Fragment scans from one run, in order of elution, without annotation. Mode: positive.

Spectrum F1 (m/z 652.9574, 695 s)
strong (>30%): 144.0824 651.4079 651.4525

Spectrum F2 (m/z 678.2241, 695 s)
strong (>30%): 380.7506 415.9324 467.3276 490.3170 642.4445 674.7043 674.9564 675.4603 676.1329 676.5118

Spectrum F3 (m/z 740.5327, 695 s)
strong (>30%): 132.1084 720.8336 721.1602 721.5023 721.8297 737.5004 738.4974
medium (5-30%): 118.0926 233.1799 737.2336

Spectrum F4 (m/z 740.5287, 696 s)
strong (>30%): 132.1041 447.2960 720.8298 721.1616 721.5010 736.9954 737.2457 737.5002 738.5147
medium (5-30%): 525.3541

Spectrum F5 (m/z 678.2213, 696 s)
strong (>30%): 410.7641 642.4304 674.6905 674.9531 675.2042 676.4819
medium (5-30%): 497.3239 621.8927 675.6966 676.1473

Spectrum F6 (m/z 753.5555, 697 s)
strong (>30%): 706.1580 706.4890 706.8257 750.5165 751.0130
medium (5-30%): 453.3023 482.3166 496.3381 511.3371 751.5062

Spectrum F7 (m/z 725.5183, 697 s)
strong (>30%): 706.1549 706.4883 706.8228 721.8336
medium (5-30%): 707.1581 707.4949 721.9849 722.1623 722.2303 722.4896

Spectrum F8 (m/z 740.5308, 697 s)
strong (>30%): 402.2626 431.2824 621.4240 720.8275 721.1568 721.5049 736.7422 736.9925 737.2468 737.5070

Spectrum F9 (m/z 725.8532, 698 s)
strong (>30%): 706.1550 706.4880 706.8217
medium (5-30%): 707.1556 707.4902 722.1685 722.2224 722.4883 722.7281 722.9847

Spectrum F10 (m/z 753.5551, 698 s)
strong (>30%): 482.8199 706.1546 706.4809 706.8300 707.1542 736.7325 750.1753 750.5142 751.0057
medium (5-30%): 737.4977

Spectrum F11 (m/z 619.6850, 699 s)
strong (>30%): 438.2815 617.4291

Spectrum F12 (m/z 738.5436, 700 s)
strong (>30%): 735.5003 736.4927 736.7410 736.9888
medium (5-30%): 460.3038 467.3101 518.3438 706.8264 735.8386 736.1623

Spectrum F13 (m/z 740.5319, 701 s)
strong (>30%): 117.0939 409.2687 431.2790 460.3064 505.3378 518.3480 736.7470 736.9960 737.2420 737.5002

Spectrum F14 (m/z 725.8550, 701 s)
strong (>30%): 706.1541 706.4861 706.8185
medium (5-30%): 409.2705 438.2899 447.2949 496.3328 563.3768 679.4579 707.1557

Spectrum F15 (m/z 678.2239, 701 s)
strong (>30%): 158.9719 424.2708 562.3772 642.4237 650.4282 667.4364 674.6934 675.4193 676.4758

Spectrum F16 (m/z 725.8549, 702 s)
strong (>30%): 467.3109 706.1522 706.4860 706.8199
medium (5-30%): 117.0944 438.2904 496.3277 525.3500 679.4658 707.1575

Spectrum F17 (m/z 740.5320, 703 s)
strong (>30%): 409.2671 431.2854 438.2903 489.3250 496.3347 518.3455 736.7405 737.0007 737.2421 737.5021

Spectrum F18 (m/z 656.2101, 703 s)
strong (>30%): 540.3620 652.6905 652.9306 653.1878 653.4272
medium (5-30%): 226.9542 620.4211

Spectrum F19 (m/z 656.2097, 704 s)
strong (>30%): 226.9543 468.8068 482.3228 526.3347 562.3613 652.6824 652.9456 653.1924 653.4496

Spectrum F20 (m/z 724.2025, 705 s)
strong (>30%): 380.2458 409.2679 438.2890 467.3086 496.3318 496.8331 525.3499 563.3761 721.1676 721.4870

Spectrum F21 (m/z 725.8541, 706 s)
strong (>30%): 380.2481 409.2697 438.2888 447.2931 467.3097 467.8161 496.3307 505.3338 525.3532 679.4578

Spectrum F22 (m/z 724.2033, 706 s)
strong (>30%): 380.2454 409.2679 438.2888 438.7943 447.2943 467.3129 496.3318 525.3547 621.4158 679.4601

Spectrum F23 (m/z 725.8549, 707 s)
strong (>30%): 380.2475 389.2509 409.2704 438.2877 447.2955 467.3093 467.8111 496.3317 554.3755 679.4568

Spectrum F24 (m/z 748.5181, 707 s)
strong (>30%): 725.4986 725.8329 726.1675 726.5037
medium (5-30%): 726.8358 727.1745

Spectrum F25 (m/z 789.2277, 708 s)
strong (>30%): 409.2669 496.3287 504.3249 725.5028 725.8260 726.1652 740.1754 740.5060 741.1784 786.5400

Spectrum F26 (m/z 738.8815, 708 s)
strong (>30%): 725.4954 736.4910 736.7449 736.9920 737.2415
medium (5-30%): 409.2671 438.2904 467.3087 518.3395 735.7601

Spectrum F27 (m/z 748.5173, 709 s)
strong (>30%): 725.4984 725.8336 726.1667 726.5031
medium (5-30%): 726.8344
weak (<5%): 745.8357

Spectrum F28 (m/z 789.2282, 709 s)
strong (>30%): 447.2953 496.3307 725.4969 725.8372 726.1608 726.4985 740.1738 740.5074 740.8501 741.1841

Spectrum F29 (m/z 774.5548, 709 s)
strong (>30%): 725.4932 725.8273 726.1663 726.5040
medium (5-30%): 438.2888 467.8133 726.8210 755.1838 771.8602 772.2757

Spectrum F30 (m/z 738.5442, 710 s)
strong (>30%): 431.2806 725.7324 736.4929 736.7396 736.9910
medium (5-30%): 389.2499 438.2871 447.2939 518.3419 679.4612

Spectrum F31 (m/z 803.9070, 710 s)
strong (>30%): 226.9577 725.4980 725.8323 726.1617 726.8367
medium (5-30%): 81.0337 468.3095 740.4952 740.8483 800.5493

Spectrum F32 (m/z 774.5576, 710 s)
strong (>30%): 725.5010 725.8355 726.1622 726.5031
medium (5-30%): 467.3119 482.3180 754.8474 771.5300 771.8560 772.5272

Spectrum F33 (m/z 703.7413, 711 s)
strong (>30%): 226.9523 667.2068 689.4749 700.2032 700.4653 700.7202 701.4712 701.8118

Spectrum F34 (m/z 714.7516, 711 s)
strong (>30%): 380.2479 389.2501 409.2677 409.7693 438.2907 447.2929 467.3108 496.3319 525.3543 563.3718

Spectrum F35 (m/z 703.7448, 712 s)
strong (>30%): 158.9659 226.9552 438.2816 454.8043 689.2199 699.9686 700.4479 701.4739 701.7964

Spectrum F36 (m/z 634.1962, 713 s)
strong (>30%): 158.9666 176.0687 226.9523 630.9222

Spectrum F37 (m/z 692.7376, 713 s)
strong (>30%): 689.2082 689.4610 689.7114
medium (5-30%): 226.9529 525.3587 677.9576 689.9669

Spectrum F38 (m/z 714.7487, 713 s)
strong (>30%): 380.2443 389.2531 409.2678 438.2929 447.2926 467.3069 496.3280 496.8357 505.3278 525.3499

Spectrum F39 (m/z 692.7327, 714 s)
strong (>30%): 226.9549 468.2986 475.3088 656.1956 678.2031 678.4511 688.9567 689.2169 689.4644 689.7091

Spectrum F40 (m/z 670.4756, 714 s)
strong (>30%): 666.9451 667.1967 667.4479 667.6955
medium (5-30%): 655.9406 656.1876 667.7900 667.9491 668.1895 668.4546

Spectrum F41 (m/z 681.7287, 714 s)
strong (>30%): 678.2024 678.4525 678.7073 679.4554
medium (5-30%): 666.9545 667.1898 667.4473 677.9589 678.9489 679.2068

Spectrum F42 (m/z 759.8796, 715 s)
strong (>30%): 132.1070 226.9542 402.2579 438.2839 525.3609 554.3696 740.1765 740.5086 740.8367 757.0127

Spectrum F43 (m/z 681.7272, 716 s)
strong (>30%): 678.2054 678.4562 678.6978 678.9445 679.4530
medium (5-30%): 666.9404 667.1924 667.4341 667.6949 679.2047

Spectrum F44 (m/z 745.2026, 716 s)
strong (>30%): 725.4958 725.8322 726.1646
medium (5-30%): 725.7475 726.4990 726.8370 741.5106
weak (<5%): 741.8618 742.7609

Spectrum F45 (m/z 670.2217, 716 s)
strong (>30%): 666.9411 667.1943 667.4418 667.6919
medium (5-30%): 226.9534 656.1918 656.4424 666.7001 667.9452 668.1901

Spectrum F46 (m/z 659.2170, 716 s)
strong (>30%): 655.9378 656.1879 656.4399 656.6928
medium (5-30%): 645.4335 656.9406 657.1929
weak (<5%): 644.9305 645.1848

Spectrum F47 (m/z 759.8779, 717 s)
strong (>30%): 216.9229 402.2654 409.2749 431.7838 438.2868 447.2906 496.3323 679.4539 740.5050 740.8350

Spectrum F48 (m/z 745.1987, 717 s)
strong (>30%): 725.4947 725.8310 726.1653
medium (5-30%): 725.7411 726.4963 726.8361
weak (<5%): 727.1736 741.5098 742.7589 743.2495

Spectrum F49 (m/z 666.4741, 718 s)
strong (>30%): 226.9523 663.4318 664.4316
medium (5-30%): 525.3517 662.9351

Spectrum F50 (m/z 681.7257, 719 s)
strong (>30%): 678.2011 678.4479 679.4488
medium (5-30%): 176.0668 311.0066 359.2194 584.3764 644.9334 667.6902 678.7092

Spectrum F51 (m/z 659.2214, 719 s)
strong (>30%): 655.9378 656.1880 656.4396 656.6875
medium (5-30%): 644.9276 645.1759 645.4317 656.9412 657.1879 657.4557

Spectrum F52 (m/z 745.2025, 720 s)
strong (>30%): 725.4973 725.8297 726.1678 726.4973
medium (5-30%): 409.2675 438.2879 467.3106 726.8343 742.7562 743.0079

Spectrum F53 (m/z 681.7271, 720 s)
strong (>30%): 226.9548 613.4147 667.4478 678.0421 678.1888 678.4505 678.6986 678.9526 679.4584
medium (5-30%): 424.2738

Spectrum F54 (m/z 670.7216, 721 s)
strong (>30%): 666.9509 667.1998 667.4469 667.6988
medium (5-30%): 226.9530 656.1901 656.4470 656.6943 667.7867 667.9474

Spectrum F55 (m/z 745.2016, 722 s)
strong (>30%): 725.4983 725.8342 726.1661
medium (5-30%): 438.2896 447.2917 467.3116 496.3275 525.3524 726.5018 743.2553

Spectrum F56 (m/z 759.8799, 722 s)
strong (>30%): 380.2495 409.2656 433.2815 438.2918 489.3217 496.3330 505.3396 518.3464 740.2441 740.4987

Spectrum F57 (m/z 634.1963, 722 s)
strong (>30%): 80.9515 90.9820 226.9527 526.3564 632.4244

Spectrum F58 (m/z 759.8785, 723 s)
strong (>30%): 431.2875 438.2884 467.3184 489.3302 496.8387 737.5020 740.2440 740.5037 744.8497 745.1779

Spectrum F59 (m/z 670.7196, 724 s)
strong (>30%): 226.9544 667.2028 667.4475
medium (5-30%): 170.0312 417.2674 446.2837 667.9547 668.1998 668.4690 668.8312

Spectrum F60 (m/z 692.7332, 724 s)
strong (>30%): 158.9653 216.9284 226.9549 438.2898 497.3289 554.3794 681.4688 681.7209 681.9688

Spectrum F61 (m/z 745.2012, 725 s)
strong (>30%): 380.2494 438.2885 467.3133 496.3328 525.3506 679.4609 725.4985 725.8419 726.1677 737.5029

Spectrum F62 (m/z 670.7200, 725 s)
strong (>30%): 216.9303 226.9569 569.3853 620.9233 655.9465 667.2086 667.4547 667.7043
medium (5-30%): 620.4075 668.4537

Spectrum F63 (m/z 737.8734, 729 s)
strong (>30%): 380.2491 389.2527 409.2690 409.7726 438.2900 447.2903 467.3110 467.8128 496.3324 525.3543

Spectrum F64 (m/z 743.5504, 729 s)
strong (>30%): 467.3105 496.3300 739.9909 740.2474 740.4940 740.7505
medium (5-30%): 389.2534 438.2880 447.2923 729.2401

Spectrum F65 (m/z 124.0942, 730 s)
strong (>30%): 122.0996 124.0907
medium (5-30%): 79.0578 83.0645 105.0484 106.0680 107.0744 121.0918
weak (<5%): 110.0885 120.0834

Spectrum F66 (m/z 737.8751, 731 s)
strong (>30%): 226.9526 380.2473 409.2681 438.2877 467.3097 467.8075 496.3302 525.3489 554.3755 718.2291

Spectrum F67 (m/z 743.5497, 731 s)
strong (>30%): 496.3310 728.9910 729.4882 739.9937 740.2416 740.4959 740.7414
medium (5-30%): 467.3078 729.2333 741.0075

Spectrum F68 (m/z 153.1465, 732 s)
strong (>30%): 83.0657 96.0855 109.0800 111.0945 124.0891 125.1104 137.1037 151.1248
medium (5-30%): 123.0807 136.0936

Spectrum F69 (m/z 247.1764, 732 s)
strong (>30%): 124.0904
medium (5-30%): 83.0669 107.0633 125.0927 148.0905 165.1167
weak (<5%): 162.9962 189.1188

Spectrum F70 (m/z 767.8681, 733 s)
strong (>30%): 226.9540 744.8463 745.1797 745.5139 745.8478
medium (5-30%): 158.9676 362.9281 430.9144 746.1832 746.5219

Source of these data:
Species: Mus musculus
MS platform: impact
Preparation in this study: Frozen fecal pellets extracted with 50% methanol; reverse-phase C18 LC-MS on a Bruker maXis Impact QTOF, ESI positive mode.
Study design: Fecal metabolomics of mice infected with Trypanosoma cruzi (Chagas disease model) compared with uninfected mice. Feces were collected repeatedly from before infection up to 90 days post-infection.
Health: healthy
Extract: 50% methanol
Time: day 90 post-infection
Latitude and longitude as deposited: 32.84 N, 117.26 W
Method: LC-MS C18 positive ESI, maXis Impact
Material: feces
Treatment: uninfected control
Infection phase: post
